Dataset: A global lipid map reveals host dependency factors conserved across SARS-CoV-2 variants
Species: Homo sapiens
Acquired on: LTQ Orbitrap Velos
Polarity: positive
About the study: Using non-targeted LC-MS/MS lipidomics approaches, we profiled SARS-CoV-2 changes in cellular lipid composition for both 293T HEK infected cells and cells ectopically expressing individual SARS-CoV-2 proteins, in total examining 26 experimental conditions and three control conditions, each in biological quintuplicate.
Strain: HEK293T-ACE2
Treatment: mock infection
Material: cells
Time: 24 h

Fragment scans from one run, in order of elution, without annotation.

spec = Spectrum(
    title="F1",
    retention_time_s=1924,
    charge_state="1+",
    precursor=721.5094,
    mass_to_charge=np.array([533.5999,591.4479,605.5073,607.4341,632.6486,633.4666,647.6363,658.6833,659.7250,660.7762,661.5462,663.5240,664.5635,665.3582,675.5529,677.6468,684.7630,685.5970,686.6100,702.6064,703.5743,704.5644]),
    ab=np.array([5,7,8,4,9,9,10,7,8,21,67,9,7,12,6,4,8,16,5,66,100,19])
)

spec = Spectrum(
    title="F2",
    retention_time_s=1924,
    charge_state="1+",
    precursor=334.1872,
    mass_to_charge=np.array([97.1363,101.1011,109.1504,111.0519,113.0340,115.1333,123.1165,138.1394,148.9995,155.1377,171.1981,256.1891,274.2885,276.2699,288.2867,291.2121,292.1259,298.2734,299.2002,306.2242,316.2032,317.1549]),
    ab=np.array([9,10,6,6,8,5,12,6,6,7,6,4,15,7,5,6,5,8,6,5,100,32])
)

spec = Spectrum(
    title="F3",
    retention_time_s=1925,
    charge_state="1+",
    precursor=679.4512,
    mass_to_charge=np.array([567.2659,605.4256,607.4611,623.3185,660.7922,661.5238,662.4772]),
    ab=np.array([9,10,6,57,20,100,23])
)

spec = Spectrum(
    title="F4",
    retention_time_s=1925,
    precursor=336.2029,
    mass_to_charge=np.array([115.1540,123.1010,137.1028,164.0718,169.1486,222.0207,261.2588,276.2191,277.1955,278.1783,290.2158,294.2816,300.3673,301.1453,318.2159,319.1799]),
    ab=np.array([5,11,5,8,4,9,5,12,5,6,7,4,10,8,100,29])
)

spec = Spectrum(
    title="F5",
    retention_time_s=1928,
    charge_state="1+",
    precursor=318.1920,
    mass_to_charge=np.array([99.1206,113.1127,123.0614,125.0501,126.9415,155.0944,156.9119,164.1393,169.1401,205.1746,243.1753,255.1798,258.1489,260.1559,262.2794,272.2512,276.2522,282.1901,283.1904,299.2681,300.2633,301.0915]),
    ab=np.array([10,7,16,5,8,5,15,8,13,8,8,8,18,13,5,7,10,9,24,25,100,92])
)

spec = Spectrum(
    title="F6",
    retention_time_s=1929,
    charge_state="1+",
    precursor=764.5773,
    mass_to_charge=np.array([459.1039,541.4751,604.6880,623.5854,642.6345,660.3827,674.5663,676.2642,688.5186,703.6436,704.7217,706.5034,710.8046,719.7139,727.7070,728.7739,729.6630,732.6368,745.8439,746.6096,747.5735,748.3131]),
    ab=np.array([6,4,4,7,6,9,5,5,5,10,22,8,6,5,5,12,9,7,43,100,32,5])
)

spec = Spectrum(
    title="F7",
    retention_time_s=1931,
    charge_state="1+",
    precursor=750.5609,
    mass_to_charge=np.array([505.4933,535.4720,602.6432,617.6525,620.4517,661.7537,662.5586,663.4935,672.4739,676.6690,688.4221,689.9206,690.5947,692.6292,706.6658,714.0060,714.7830,715.6431,716.7364,731.7889,732.6293,733.5963]),
    ab=np.array([8,7,7,6,8,9,8,19,6,8,12,12,26,8,10,11,22,19,7,73,100,39])
)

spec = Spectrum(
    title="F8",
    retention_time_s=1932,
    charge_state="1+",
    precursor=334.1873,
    mass_to_charge=np.array([97.1336,101.0757,109.0278,111.1269,113.1041,115.0805,123.0945,149.0930,155.1214,167.1396,169.1584,171.0595,180.1732,256.1408,257.2243,274.1740,276.2030,292.2183,298.2177,299.2210,316.2111,317.1992]),
    ab=np.array([12,14,9,7,12,14,10,10,9,6,9,13,5,7,6,19,13,6,8,9,100,33])
)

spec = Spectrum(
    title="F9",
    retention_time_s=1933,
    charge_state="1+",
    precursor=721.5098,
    mass_to_charge=np.array([589.2097,591.3937,603.6496,605.5377,633.5938,643.6182,645.5789,647.4591,658.8238,659.8017,660.8491,661.5535,663.4976,665.4611,675.6641,684.6293,685.5846,686.4244,689.5588,702.5770,703.5626,704.5591]),
    ab=np.array([6,7,5,6,6,6,5,8,5,5,27,60,8,12,6,10,15,7,5,59,100,12])
)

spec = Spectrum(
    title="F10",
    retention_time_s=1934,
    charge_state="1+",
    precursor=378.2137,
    mass_to_charge=np.array([123.1571,290.2335,318.2703,320.2958,332.4012,336.2470,342.2077,360.2516,361.3167]),
    ab=np.array([6,10,14,4,6,6,8,100,15])
)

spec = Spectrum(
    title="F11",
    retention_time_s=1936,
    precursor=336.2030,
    mass_to_charge=np.array([123.1572,137.1109,179.1651,222.2312,224.2087,237.2749,240.2305,262.2759,276.2145,277.2962,278.2272,290.2039,294.2068,300.1100,301.1972,318.2461,319.2482]),
    ab=np.array([9,7,5,5,4,4,5,5,12,6,5,7,5,12,9,100,28])
)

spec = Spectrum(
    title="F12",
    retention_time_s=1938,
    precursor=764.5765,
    mass_to_charge=np.array([515.3384,542.4625,592.6210,614.6152,646.6567,662.5378,676.4773,687.5662,702.7438,703.9813,704.7477,706.5731,718.7415,719.8109,720.6464,727.5726,728.6480,729.7344,732.7199,745.7040,746.6398,747.5475]),
    ab=np.array([5,5,5,6,7,9,8,6,5,17,23,5,6,8,6,8,17,19,6,58,100,34])
)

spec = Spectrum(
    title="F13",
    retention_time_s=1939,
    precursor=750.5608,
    mass_to_charge=np.array([617.2611,618.4459,620.5112,631.4263,661.5415,663.5005,672.6217,673.4646,674.6992,675.8621,689.5151,690.5511,697.7821,703.6470,705.7966,713.6038,714.5538,715.6365,731.0160,731.6422,732.6544,733.5939]),
    ab=np.array([5,5,5,4,4,9,5,7,4,5,8,14,4,5,4,5,14,9,4,30,100,27])
)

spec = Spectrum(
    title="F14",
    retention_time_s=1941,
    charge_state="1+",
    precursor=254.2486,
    mass_to_charge=np.array([85.9760,100.0958,137.1461,138.0949,152.1430,155.1822,164.2070,168.1902,169.1607,179.1533,182.1981,184.2314,194.2076,195.1910,196.1922,197.1230,208.2462,218.1267,222.2740,226.2399,236.1638,237.1396]),
    ab=np.array([9,71,19,7,9,24,8,13,7,14,23,6,35,9,33,11,7,15,8,6,100,40])
)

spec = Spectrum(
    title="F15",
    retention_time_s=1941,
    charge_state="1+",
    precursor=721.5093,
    mass_to_charge=np.array([591.4257,605.1452,632.6636,633.5953,647.5441,657.7109,658.7140,659.6971,660.6666,661.4873,663.6114,664.7263,665.4399,675.6446,684.7842,685.6768,686.6209,687.4844,689.5276,702.6236,703.6053,704.5590]),
    ab=np.array([6,10,8,7,8,5,6,7,16,68,6,6,9,4,7,18,8,5,5,68,100,21])
)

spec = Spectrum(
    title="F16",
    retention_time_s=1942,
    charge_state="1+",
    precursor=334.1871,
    mass_to_charge=np.array([97.0921,101.1193,109.0542,113.1168,115.0906,123.0412,149.1231,155.1518,167.0581,169.0986,170.9692,180.1447,260.2157,274.2528,276.2550,278.2261,298.2502,299.2068,306.1923,315.3018,316.2253,317.1895]),
    ab=np.array([12,10,9,9,8,9,6,9,8,9,12,10,6,22,9,4,7,6,5,4,100,26])
)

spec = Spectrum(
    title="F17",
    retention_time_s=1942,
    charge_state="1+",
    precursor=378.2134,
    mass_to_charge=np.array([123.0363,137.1382,139.1390,152.0997,192.9204,207.1791,248.2997,316.3728,318.2455,319.3289,320.3729,332.3252,334.3492,342.3839,360.2817,361.2395]),
    ab=np.array([10,4,4,5,4,4,4,5,16,5,5,8,6,4,100,23])
)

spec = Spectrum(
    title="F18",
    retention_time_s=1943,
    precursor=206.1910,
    mass_to_charge=np.array([113.1499,121.0533,136.1499,149.1505,150.0924,160.1839,162.0643,163.1393,164.1619,178.1827,189.2094]),
    ab=np.array([14,5,13,16,37,28,23,21,39,47,100])
)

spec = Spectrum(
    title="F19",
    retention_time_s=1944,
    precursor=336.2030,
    mass_to_charge=np.array([123.0932,164.1570,222.2612,276.2013,277.2246,278.1532,279.2534,290.2374,293.3081,294.2761,300.2891,301.2251,317.0759,318.2333,319.2122]),
    ab=np.array([9,8,10,14,5,5,5,10,4,6,11,10,4,100,28])
)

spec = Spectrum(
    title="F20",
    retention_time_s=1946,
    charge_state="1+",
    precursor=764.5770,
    mass_to_charge=np.array([435.3048,529.4731,532.5070,618.5975,646.5787,663.5433,664.5522,669.6782,676.8423,686.0250,690.5156,703.9323,704.7247,720.7082,728.5416,729.4780,730.5771,736.6393,743.4745,745.6158,746.6166,747.6296]),
    ab=np.array([4,5,7,4,10,9,6,5,5,5,11,12,12,7,25,13,6,4,5,38,100,29])
)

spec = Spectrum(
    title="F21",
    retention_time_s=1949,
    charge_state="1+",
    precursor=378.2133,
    mass_to_charge=np.array([97.0811,99.0630,109.1187,113.1017,123.0958,164.1939,191.2042,206.1112,221.1607,222.0829,304.3071,317.2879,318.2326,320.3108,332.2776,334.3516,336.3361,342.3409,344.2601,359.3799,360.2752,361.2529]),
    ab=np.array([8,5,8,6,7,5,4,5,5,6,7,5,11,7,9,5,7,6,4,7,100,19])
)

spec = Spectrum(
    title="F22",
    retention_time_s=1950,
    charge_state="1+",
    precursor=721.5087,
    mass_to_charge=np.array([531.4531,588.5532,589.6232,591.4952,605.4001,632.6677,633.6102,643.1960,647.5182,658.6911,659.7724,660.7975,661.5385,662.4919,663.5290,665.4925,675.5916,684.6226,685.6454,702.6038,703.5786,704.6459]),
    ab=np.array([4,4,5,6,7,5,6,5,8,9,9,18,54,4,6,11,6,7,17,60,100,17])
)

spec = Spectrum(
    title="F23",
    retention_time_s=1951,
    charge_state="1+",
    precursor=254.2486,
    mass_to_charge=np.array([98.1317,137.1283,139.1406,151.1891,164.2075,179.2030,180.1874,181.1674,194.1352,195.1425,196.1279,197.2249,208.2342,210.2049,212.1646,218.1445,219.2673,220.2380,226.2018,236.1809,237.1538]),
    ab=np.array([5,29,4,5,5,27,13,4,24,13,39,12,14,4,10,17,16,6,4,100,34])
)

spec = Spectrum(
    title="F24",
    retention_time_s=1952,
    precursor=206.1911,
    mass_to_charge=np.array([81.1103,102.0538,121.1565,122.0864,136.1695,146.1764,148.1768,149.0947,161.2035,163.2072,164.0993,177.1879,188.1791,189.1884]),
    ab=np.array([10,8,7,5,21,11,11,8,5,32,33,10,100,80])
)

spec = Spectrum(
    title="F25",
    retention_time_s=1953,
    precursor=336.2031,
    mass_to_charge=np.array([97.0846,99.0710,109.1299,115.0969,123.1466,124.0641,137.1301,164.1295,179.1823,222.1341,248.2343,276.1440,277.0754,278.1931,290.3161,300.2218,301.1204,308.1986,317.2075,318.2283,319.1651]),
    ab=np.array([5,4,5,5,8,5,7,9,4,6,4,18,5,8,7,13,9,5,9,100,30])
)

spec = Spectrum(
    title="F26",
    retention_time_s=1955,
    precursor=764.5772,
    mass_to_charge=np.array([163.1318,297.1710,464.3210,575.4766,604.6417,634.3811,686.8988,687.6165,696.9090,702.7580,704.4590,705.4303,706.5923,710.5528,711.5073,718.7401,727.9572,728.6288,729.5653,745.7011,746.6437,747.6750]),
    ab=np.array([4,4,5,5,5,7,6,9,5,6,20,5,8,6,4,5,8,20,8,52,100,34])
)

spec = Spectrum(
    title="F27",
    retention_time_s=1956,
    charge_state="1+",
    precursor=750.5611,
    mass_to_charge=np.array([177.1209,533.7896,548.5742,619.6358,620.4973,631.6131,632.5341,661.6649,662.6920,663.5438,689.6367,690.6465,691.6749,692.7432,696.8887,704.4219,713.6500,714.7297,715.6490,731.5916,732.6036,733.5527]),
    ab=np.array([4,4,6,8,5,5,6,7,6,9,12,16,7,6,5,4,11,6,7,42,100,29])
)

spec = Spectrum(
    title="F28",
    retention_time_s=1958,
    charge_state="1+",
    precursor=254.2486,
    mass_to_charge=np.array([98.1157,100.1194,123.1201,137.0841,137.9566,150.1339,155.1590,168.1619,179.0589,180.1128,181.1525,182.2251,194.1734,195.1061,196.1025,197.1716,208.1499,212.2367,218.1775,222.1803,236.1039,237.1430]),
    ab=np.array([7,68,6,27,10,9,14,33,16,14,7,30,30,9,31,10,11,9,16,8,100,30])
)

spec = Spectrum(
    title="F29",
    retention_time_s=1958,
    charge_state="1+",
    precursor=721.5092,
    mass_to_charge=np.array([533.3406,547.4723,549.3528,591.4789,632.6462,633.5816,647.5102,658.7587,659.7443,660.8956,661.5515,662.7572,663.5800,665.4293,674.8947,675.7416,684.7821,685.6698,686.5517,702.7088,703.6205,704.5375]),
    ab=np.array([6,7,7,10,6,11,9,10,6,25,71,6,7,13,6,7,11,23,7,81,100,23])
)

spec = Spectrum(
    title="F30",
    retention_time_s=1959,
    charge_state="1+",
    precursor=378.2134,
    mass_to_charge=np.array([115.0587,248.1368,290.2250,318.3067,319.3406,332.1517,334.3251,342.3370,343.2870,350.3460,360.2524,361.2132]),
    ab=np.array([5,4,6,14,7,8,4,13,6,4,100,15])
)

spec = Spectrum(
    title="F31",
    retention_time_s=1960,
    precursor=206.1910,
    mass_to_charge=np.array([100.1176,108.1113,109.1278,110.0820,135.1559,148.0875,149.1417,150.1485,162.1361,163.1422,178.1583,188.1726,189.1078,191.1938]),
    ab=np.array([9,11,14,16,9,16,40,31,7,7,43,58,100,9])
)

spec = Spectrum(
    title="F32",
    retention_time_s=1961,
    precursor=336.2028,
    mass_to_charge=np.array([121.0997,123.0529,137.1060,152.0893,164.0813,169.1324,222.1216,237.2203,240.2016,248.0896,258.1808,262.2453,274.3050,276.2098,278.1176,290.2965,294.1758,300.2778,301.2735,317.3355,318.2150,319.1696]),
    ab=np.array([5,8,4,5,11,5,5,5,4,4,5,6,5,19,8,7,5,14,9,7,100,24])
)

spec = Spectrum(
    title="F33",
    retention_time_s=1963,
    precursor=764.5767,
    mass_to_charge=np.array([331.2300,586.7477,618.6495,634.4471,646.7044,650.5741,660.5227,675.8065,701.9198,703.6354,704.5872,706.6584,716.5715,718.3244,720.7394,727.9077,728.7457,729.7029,745.1162,746.0616,746.7268,747.6788]),
    ab=np.array([7,5,5,11,8,5,8,14,6,6,26,5,5,9,8,12,21,10,8,72,100,31])
)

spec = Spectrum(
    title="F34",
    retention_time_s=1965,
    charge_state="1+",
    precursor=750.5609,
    mass_to_charge=np.array([447.4551,559.5072,562.9112,590.7927,617.5781,661.6061,662.6290,663.6063,675.6526,687.6228,689.0056,689.9100,690.6971,691.6264,692.5361,706.7352,713.7353,714.6247,715.6726,731.6517,732.6368,733.6371]),
    ab=np.array([8,6,6,6,8,9,6,13,5,5,6,10,16,10,7,10,13,16,14,44,100,31])
)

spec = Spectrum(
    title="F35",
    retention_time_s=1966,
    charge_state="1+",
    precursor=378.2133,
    mass_to_charge=np.array([111.0185,115.1314,123.1526,192.2192,318.1475,320.3229,334.3127,342.3035,343.1644,359.6560,360.3062,361.3098]),
    ab=np.array([7,5,7,4,16,13,4,9,5,10,100,16])
)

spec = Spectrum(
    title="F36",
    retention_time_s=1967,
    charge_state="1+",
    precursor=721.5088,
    mass_to_charge=np.array([475.4462,576.3228,591.4830,605.4033,632.5750,633.4403,643.6201,646.7445,647.5394,658.6696,659.7475,660.7355,661.4966,662.5513,665.4465,675.7639,684.7893,685.5519,686.6270,702.6029,703.5956,704.6656]),
    ab=np.array([7,6,8,6,7,7,9,6,8,8,7,18,68,9,13,14,8,19,6,72,100,19])
)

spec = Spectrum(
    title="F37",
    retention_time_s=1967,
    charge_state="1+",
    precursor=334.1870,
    mass_to_charge=np.array([101.1373,113.1101,121.1113,123.0520,137.1484,149.0837,151.1392,169.0361,171.0412,180.1594,194.2250,238.1971,274.3265,276.2483,288.3182,292.2655,298.2719,299.1450,306.3373,315.3706,316.2701,317.2653]),
    ab=np.array([15,16,8,14,9,12,6,9,12,9,6,6,34,15,10,7,8,10,8,7,100,48])
)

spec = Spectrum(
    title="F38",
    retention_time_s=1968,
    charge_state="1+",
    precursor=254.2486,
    mass_to_charge=np.array([86.1004,123.1520,137.0827,139.1007,150.1446,155.1576,166.2022,168.2023,169.1528,179.1627,180.1714,194.1343,195.0694,196.1250,197.1488,208.2356,210.2144,212.0670,218.1611,219.0941,236.1252,237.2310]),
    ab=np.array([7,6,25,6,13,24,7,32,8,19,8,26,6,29,16,18,7,10,7,6,100,32])
)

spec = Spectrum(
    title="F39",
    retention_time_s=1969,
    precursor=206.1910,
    mass_to_charge=np.array([94.0856,119.1357,135.0564,136.1422,146.9962,148.1680,149.1822,161.1987,164.1429,171.1222,173.1875,179.1667,188.2045,189.1499]),
    ab=np.array([6,4,19,23,28,30,15,21,28,6,5,8,100,78])
)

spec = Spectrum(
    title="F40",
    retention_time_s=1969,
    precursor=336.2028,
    mass_to_charge=np.array([115.0601,123.0824,137.1096,152.1112,164.1852,169.0298,179.0941,182.2311,204.1547,222.0373,237.2438,260.9579,262.1797,276.2672,278.0516,279.2528,290.1617,294.2734,300.1481,301.2621,318.2533,319.2051]),
    ab=np.array([7,18,6,8,11,6,6,7,10,11,10,7,6,19,14,8,11,12,14,10,100,37])
)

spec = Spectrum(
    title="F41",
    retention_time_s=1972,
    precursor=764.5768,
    mass_to_charge=np.array([395.3094,420.4394,576.5052,587.5915,592.5575,616.5602,648.8496,686.6992,702.6607,704.5630,705.8644,706.5947,708.7397,710.4862,715.7292,720.5744,728.4235,729.9604,732.4991,745.8785,746.6099,747.6301]),
    ab=np.array([4,5,7,4,5,5,4,6,4,16,8,10,4,6,4,7,24,10,8,46,100,33])
)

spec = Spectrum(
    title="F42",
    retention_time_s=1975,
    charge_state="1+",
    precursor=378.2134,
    mass_to_charge=np.array([111.0787,123.0931,279.2441,280.3216,290.0607,304.3297,318.2235,320.2010,332.2280,334.2451,342.2968,343.1697,359.4050,360.2775,361.1747]),
    ab=np.array([5,7,6,4,4,8,11,9,6,4,7,5,5,100,20])
)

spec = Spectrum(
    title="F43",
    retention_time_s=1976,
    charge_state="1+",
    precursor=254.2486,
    mass_to_charge=np.array([123.1090,137.0711,137.9711,139.0991,150.1303,155.1623,166.1566,168.1308,169.0702,179.1154,180.1083,194.2076,195.2397,196.1096,197.1010,208.0811,212.1509,218.2545,219.1895,221.2485,236.1693,237.1938]),
    ab=np.array([8,22,9,8,9,22,9,20,9,17,12,36,16,23,11,10,7,15,10,8,100,35])
)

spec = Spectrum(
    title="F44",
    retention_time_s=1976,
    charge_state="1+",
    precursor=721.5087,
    mass_to_charge=np.array([533.4558,591.4858,605.5125,633.4911,643.5697,647.5005,657.6685,658.6616,659.5883,660.9009,661.5121,663.5911,664.5485,665.4738,675.6322,677.6735,684.5728,685.5563,686.6259,702.5852,703.6107,704.6490]),
    ab=np.array([5,7,5,5,4,6,4,6,6,18,52,7,5,12,8,5,7,14,5,53,100,12])
)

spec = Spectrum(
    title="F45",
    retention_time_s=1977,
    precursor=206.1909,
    mass_to_charge=np.array([109.1073,122.1062,123.0714,135.1364,146.1159,150.0372,160.1659,161.0677,161.9925,164.1555,176.1814,178.1652,188.1838,189.0272,191.2282]),
    ab=np.array([4,13,14,13,7,11,6,14,4,17,4,9,100,44,7])
)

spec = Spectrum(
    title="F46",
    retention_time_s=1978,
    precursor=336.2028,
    mass_to_charge=np.array([97.1287,109.0760,123.0928,164.0424,177.0970,192.0830,204.1694,222.1679,258.1663,262.1903,276.2343,277.1933,278.2313,279.2590,282.2503,290.1087,294.2634,300.2085,301.2097,318.2422,319.2049]),
    ab=np.array([4,4,11,12,4,5,5,7,4,5,7,7,5,5,7,9,6,19,7,100,21])
)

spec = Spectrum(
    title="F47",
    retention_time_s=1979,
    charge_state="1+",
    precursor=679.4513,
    mass_to_charge=np.array([567.2345,605.3279,607.4161,623.3288,660.7858,661.5108,662.4792]),
    ab=np.array([9,9,5,55,19,100,21])
)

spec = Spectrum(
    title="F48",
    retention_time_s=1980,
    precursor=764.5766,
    mass_to_charge=np.array([574.1787,632.3796,659.0522,675.6359,676.6678,686.4911,687.4999,688.9373,690.5989,702.6814,704.6794,706.6520,712.3732,718.6768,720.0222,728.4755,729.5150,734.2604,745.1605,745.9496,746.6487,747.5699]),
    ab=np.array([6,8,6,7,11,6,7,9,10,9,38,6,6,6,6,25,13,6,11,55,100,31])
)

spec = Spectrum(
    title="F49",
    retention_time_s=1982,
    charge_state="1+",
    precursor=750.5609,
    mass_to_charge=np.array([460.7154,603.5273,607.3408,646.6485,650.8013,659.5531,662.5850,663.6006,672.5841,676.5585,687.6812,689.5493,690.6163,691.6859,706.0563,713.6910,714.6136,715.5734,721.7308,731.6426,732.6418,733.7511]),
    ab=np.array([6,5,11,5,6,5,8,8,6,8,8,8,13,8,6,6,24,11,5,62,100,26])
)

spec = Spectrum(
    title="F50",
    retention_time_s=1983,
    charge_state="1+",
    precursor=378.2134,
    mass_to_charge=np.array([97.0889,99.0684,123.1285,290.1385,318.1040,320.2377,332.3557,336.2794,342.1832,343.1921,360.1845,361.2262]),
    ab=np.array([5,5,5,7,20,8,5,5,10,7,100,21])
)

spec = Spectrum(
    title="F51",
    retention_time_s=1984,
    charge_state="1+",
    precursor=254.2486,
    mass_to_charge=np.array([86.0460,108.1157,137.1540,139.0792,150.1567,152.1326,165.1169,168.1174,169.1524,178.1073,179.1520,182.1927,184.2105,194.1324,195.2228,196.2328,197.1225,208.1473,218.1585,222.2309,236.1395,237.2112]),
    ab=np.array([7,6,28,5,7,6,5,25,11,6,17,18,8,24,7,30,5,15,17,7,100,39])
)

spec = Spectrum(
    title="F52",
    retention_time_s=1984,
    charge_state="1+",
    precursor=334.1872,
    mass_to_charge=np.array([97.0695,101.0457,109.0491,113.1220,115.1288,123.0957,149.1667,167.0838,169.0768,171.1412,220.0470,263.2869,274.0856,276.2733,277.2603,292.2527,298.2442,299.2505,306.2633,315.3715,316.2406,317.1581]),
    ab=np.array([11,16,8,17,8,7,12,11,7,13,7,6,19,12,6,7,13,9,8,8,100,34])
)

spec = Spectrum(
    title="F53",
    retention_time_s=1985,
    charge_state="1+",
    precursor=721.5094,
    mass_to_charge=np.array([589.4600,591.3634,605.3394,632.6381,633.5233,647.4912,658.7280,659.6441,660.7012,661.5072,662.6943,663.4893,664.6348,665.4830,675.6027,676.7306,684.6600,685.5654,686.6475,702.7226,703.6375,704.5579]),
    ab=np.array([5,7,10,4,6,9,7,10,19,64,5,6,6,12,5,5,7,15,6,68,100,16])
)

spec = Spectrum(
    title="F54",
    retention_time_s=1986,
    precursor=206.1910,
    mass_to_charge=np.array([84.1189,109.9730,123.1598,135.1564,136.0526,137.1168,145.0659,146.1218,148.1687,150.1889,160.1838,161.1754,189.1316,191.2315]),
    ab=np.array([27,20,53,23,100,6,9,18,10,66,23,34,75,18])
)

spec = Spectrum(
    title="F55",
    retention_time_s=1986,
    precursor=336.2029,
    mass_to_charge=np.array([97.0891,109.0510,123.0890,137.1161,164.0170,182.1775,209.0251,222.1816,236.2351,237.1876,262.1983,276.1722,277.2284,278.2781,279.2202,290.1487,300.2667,301.2236,308.2188,317.0121,318.2047,319.2299]),
    ab=np.array([5,8,9,10,9,5,5,5,5,9,6,18,5,9,6,7,11,10,6,4,100,25])
)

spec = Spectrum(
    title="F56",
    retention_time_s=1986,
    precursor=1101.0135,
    mass_to_charge=np.array([259.3002,369.3871,916.4839,952.8121,1013.0254,1015.0829,1027.0049,1037.1852,1039.1566,1041.0144,1042.9917,1056.8807,1064.8766,1068.1862,1068.9335,1082.2036,1082.9634,1083.9808]),
    ab=np.array([4,19,5,5,8,8,9,4,6,26,7,4,15,5,6,11,100,16])
)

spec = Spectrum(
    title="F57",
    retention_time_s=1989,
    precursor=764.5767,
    mass_to_charge=np.array([309.2486,364.4045,476.4086,519.4920,574.4473,575.5596,663.2319,675.0580,676.6672,689.7545,704.0308,704.6511,706.7777,711.6464,718.6048,720.3730,728.0304,728.6722,729.8090,745.8982,746.7011,747.7685]),
    ab=np.array([5,6,8,6,6,6,6,8,13,6,7,27,12,7,8,12,9,19,6,100,97,46])
)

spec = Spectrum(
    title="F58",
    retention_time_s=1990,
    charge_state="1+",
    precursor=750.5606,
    mass_to_charge=np.array([561.6039,562.5362,648.8466,650.4894,662.5778,663.4863,672.6932,676.5100,687.8248,689.6028,690.7648,693.5135,697.6078,704.8038,706.6804,713.7236,714.5960,715.6602,731.6236,732.6452,733.7032]),
    ab=np.array([5,5,6,5,4,10,6,8,5,10,12,5,4,5,6,9,16,13,47,100,25])
)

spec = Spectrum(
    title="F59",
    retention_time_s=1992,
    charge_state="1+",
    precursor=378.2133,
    mass_to_charge=np.array([97.0957,99.0328,109.1167,123.0873,137.1558,164.1707,278.3091,290.2352,318.1735,319.2070,320.2600,332.2761,334.3136,336.2300,342.2989,343.3044,360.2953,361.1948]),
    ab=np.array([5,6,5,9,6,5,4,4,21,4,10,7,7,4,13,5,100,29])
)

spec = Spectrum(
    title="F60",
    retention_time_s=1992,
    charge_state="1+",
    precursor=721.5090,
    mass_to_charge=np.array([591.3887,605.4809,632.7632,633.4780,643.6266,646.5446,647.5219,659.5389,660.8834,661.5274,662.6230,663.4710,665.3784,675.6019,676.6920,684.6663,685.5908,686.7691,689.0623,702.5731,703.5681,704.6423]),
    ab=np.array([5,6,7,7,7,5,5,7,26,65,5,8,9,9,6,7,18,6,6,59,100,14])
)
